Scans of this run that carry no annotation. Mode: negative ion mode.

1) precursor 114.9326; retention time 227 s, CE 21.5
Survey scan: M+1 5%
(114.933,100),(99.924,73),(70.913,12),(97.930,9),(68.994,9),(106.919,2)

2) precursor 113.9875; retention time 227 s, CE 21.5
(68.994,100),(69.997,80),(97.930,56),(113.988,19)

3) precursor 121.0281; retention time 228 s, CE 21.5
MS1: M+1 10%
(121.028,100),(69.889,25),(59.025,2)

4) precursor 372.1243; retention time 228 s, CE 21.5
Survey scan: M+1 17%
(327.127,100),(99.924,58),(144.922,48),(200.857,36),(115.919,35),(212.910,32),(100.932,20),(213.919,19),(199.851,12)

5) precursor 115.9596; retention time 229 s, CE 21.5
(99.924,100),(115.960,7)

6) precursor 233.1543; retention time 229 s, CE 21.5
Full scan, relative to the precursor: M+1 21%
(233.154,100),(69.936,19),(83.049,2),(56.925,2)

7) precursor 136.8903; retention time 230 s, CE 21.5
(136.890,100),(93.033,7),(93.044,3),(81.944,3)

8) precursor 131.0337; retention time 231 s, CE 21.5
(99.924,100),(113.925,96),(87.043,19),(131.034,17),(55.945,9)

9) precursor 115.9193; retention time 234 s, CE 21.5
(115.919,100),(99.924,9)

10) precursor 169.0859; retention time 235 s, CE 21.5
(125.096,100),(169.086,39),(79.929,9),(69.024,8)

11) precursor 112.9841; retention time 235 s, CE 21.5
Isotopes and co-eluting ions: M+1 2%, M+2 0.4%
(68.994,100),(112.984,11)

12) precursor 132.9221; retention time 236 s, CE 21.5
(115.919,100),(132.922,21),(100.932,7),(116.919,5)

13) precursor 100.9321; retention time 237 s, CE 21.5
(100.932,100),(100.924,59),(99.924,42),(100.967,1)

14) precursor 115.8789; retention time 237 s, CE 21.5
(99.924,100)

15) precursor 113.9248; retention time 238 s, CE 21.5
(113.925,100),(68.994,17),(69.997,15),(97.930,10),(71.021,5),(71.017,3)

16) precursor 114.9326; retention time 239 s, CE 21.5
(114.933,100),(99.924,81),(68.994,9),(97.930,7)

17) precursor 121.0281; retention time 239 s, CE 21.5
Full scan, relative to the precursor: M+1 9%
(121.028,100),(70.911,12),(100.924,2)

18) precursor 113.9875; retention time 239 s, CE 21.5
(68.994,100),(69.997,89),(97.930,58),(113.988,25),(81.027,9),(57.978,8),(96.964,8)

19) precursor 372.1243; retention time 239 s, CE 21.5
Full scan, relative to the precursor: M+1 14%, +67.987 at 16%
(327.127,100),(99.924,79),(200.858,63),(144.922,56),(212.910,52),(115.919,36),(251.889,14),(137.118,14),(52.975,13),(233.990,12),(228.770,12)

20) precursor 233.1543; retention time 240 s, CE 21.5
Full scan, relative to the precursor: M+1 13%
(233.154,100),(70.542,9),(145.562,2),(183.587,2),(68.713,1)

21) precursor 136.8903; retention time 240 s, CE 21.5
(136.890,100),(93.033,8),(93.044,5),(67.904,3)

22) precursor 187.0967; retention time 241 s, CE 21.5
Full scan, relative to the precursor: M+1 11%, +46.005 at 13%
(187.097,100),(125.096,43),(113.925,31),(99.924,14),(98.938,11),(142.928,10),(97.930,9),(159.893,8),(143.897,8),(85.930,5)

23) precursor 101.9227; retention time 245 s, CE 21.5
(99.924,100),(101.923,35)

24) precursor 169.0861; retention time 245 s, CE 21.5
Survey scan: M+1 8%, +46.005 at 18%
(125.096,100),(169.086,35),(134.894,9),(123.932,8),(50.061,8)

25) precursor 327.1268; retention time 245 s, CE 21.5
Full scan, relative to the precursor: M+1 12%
(327.127,100),(116.927,10),(115.918,4),(295.090,3),(303.825,3),(75.007,3),(68.991,2)

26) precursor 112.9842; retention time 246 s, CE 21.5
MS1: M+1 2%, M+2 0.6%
(68.994,100),(112.984,10)

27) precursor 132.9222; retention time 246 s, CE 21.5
(115.919,100),(132.922,18),(100.932,7),(116.919,4)

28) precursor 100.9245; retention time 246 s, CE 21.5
(100.925,100),(70.931,5),(70.927,2)

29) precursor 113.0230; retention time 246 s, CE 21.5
(68.994,100)

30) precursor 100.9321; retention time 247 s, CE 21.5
(100.932,100),(83.929,1)

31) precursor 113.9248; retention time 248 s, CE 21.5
(113.925,100),(69.997,21),(68.994,18),(97.930,14),(53.918,1)

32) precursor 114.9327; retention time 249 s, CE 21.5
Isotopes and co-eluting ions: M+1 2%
(114.933,100),(99.924,77),(97.930,9),(68.994,7),(52.989,2),(56.020,2)

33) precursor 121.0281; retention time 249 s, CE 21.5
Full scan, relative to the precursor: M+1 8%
(121.028,100),(70.909,7),(70.913,6),(105.068,2),(73.085,2)

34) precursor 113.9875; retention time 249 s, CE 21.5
(68.994,100),(69.998,81),(97.930,52),(71.019,42),(113.988,13),(85.011,7)

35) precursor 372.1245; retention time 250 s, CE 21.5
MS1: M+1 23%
(327.127,100),(99.924,65),(144.922,45),(200.858,44),(115.919,30),(212.911,24),(100.932,11),(308.361,10),(102.959,9)

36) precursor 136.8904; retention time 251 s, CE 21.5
(136.890,100),(93.033,5),(93.044,5),(83.960,3),(102.043,3),(93.095,3)

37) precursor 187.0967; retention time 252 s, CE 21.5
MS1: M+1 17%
(187.097,100),(125.096,51),(113.925,26),(97.930,10),(99.924,10),(159.893,6),(98.937,6),(143.897,6)

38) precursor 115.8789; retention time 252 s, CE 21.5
(99.924,100),(115.882,7)

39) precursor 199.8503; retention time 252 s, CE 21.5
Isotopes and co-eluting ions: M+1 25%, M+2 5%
(199.850,100),(99.924,3),(156.894,1),(82.061,1)

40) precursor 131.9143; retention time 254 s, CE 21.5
(115.919,100),(99.924,17),(100.932,5)

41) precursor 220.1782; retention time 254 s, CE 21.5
(220.178,100),(159.893,7),(187.888,6),(160.892,6),(188.778,4)

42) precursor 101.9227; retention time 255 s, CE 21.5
(99.924,100),(101.923,29)

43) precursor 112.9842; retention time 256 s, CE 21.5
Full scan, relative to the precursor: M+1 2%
(68.994,100),(112.984,9)

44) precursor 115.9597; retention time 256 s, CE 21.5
(99.924,100),(115.957,5)

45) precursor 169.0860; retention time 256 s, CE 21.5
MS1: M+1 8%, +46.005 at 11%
(69.035,100),(125.096,66),(69.039,20),(169.086,19),(71.049,6),(135.927,4),(161.006,4),(153.947,4)

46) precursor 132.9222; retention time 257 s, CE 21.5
(115.919,100),(132.922,22),(100.932,7),(116.920,5)

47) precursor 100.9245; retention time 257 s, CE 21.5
(100.932,100),(100.925,52),(99.924,40),(100.965,1),(100.897,1)

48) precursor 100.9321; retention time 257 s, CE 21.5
(100.932,100),(56.035,1)

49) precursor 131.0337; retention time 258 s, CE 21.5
(113.925,100),(99.924,83),(87.044,19),(131.034,12),(85.065,8)

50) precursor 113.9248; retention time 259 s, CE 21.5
(113.925,100),(68.994,19),(69.998,16),(97.930,10),(96.979,2),(57.086,1),(106.070,1)

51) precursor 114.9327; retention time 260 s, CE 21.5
(114.933,100),(99.924,72),(68.994,8),(97.930,7),(60.047,2)

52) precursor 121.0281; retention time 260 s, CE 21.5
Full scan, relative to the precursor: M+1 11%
(121.028,100),(70.910,11),(109.748,2),(78.173,2),(104.751,2),(100.755,2)

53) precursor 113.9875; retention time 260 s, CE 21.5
(68.994,100),(69.998,83),(97.930,51),(113.988,18),(107.051,9),(52.026,7)

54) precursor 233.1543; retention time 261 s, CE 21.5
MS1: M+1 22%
(233.154,100),(70.196,15),(70.192,4),(92.547,2),(52.388,2),(97.268,2),(117.083,2),(209.357,2),(50.864,2)

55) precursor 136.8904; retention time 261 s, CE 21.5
(136.890,100),(69.809,26),(69.805,9),(93.033,7),(130.206,3),(67.182,3),(103.658,3),(80.229,3),(134.376,3)

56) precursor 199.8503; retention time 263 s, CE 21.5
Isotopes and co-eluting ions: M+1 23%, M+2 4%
(199.850,100),(99.924,3),(155.106,1),(155.892,1),(159.804,1),(128.982,1),(159.044,1)

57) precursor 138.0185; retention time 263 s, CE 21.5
(138.019,100),(108.020,16),(60.022,8),(82.869,8)

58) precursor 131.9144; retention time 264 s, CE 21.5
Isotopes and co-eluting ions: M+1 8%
(115.919,100),(99.924,14),(100.932,7)

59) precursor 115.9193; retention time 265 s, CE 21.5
(115.919,100),(99.924,11),(89.011,1),(69.090,1)

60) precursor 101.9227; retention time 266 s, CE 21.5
(99.924,100),(101.923,30)

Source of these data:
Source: Solanum lycopersicum
Acquired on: Thermo Q Exactive Plus Orbitrap
Strain: Moneymaker
Material: roots
Method: C30 reversed phase, negative mode
Extract: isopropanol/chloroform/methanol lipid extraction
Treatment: hypoxia (48 h waterlogging)
This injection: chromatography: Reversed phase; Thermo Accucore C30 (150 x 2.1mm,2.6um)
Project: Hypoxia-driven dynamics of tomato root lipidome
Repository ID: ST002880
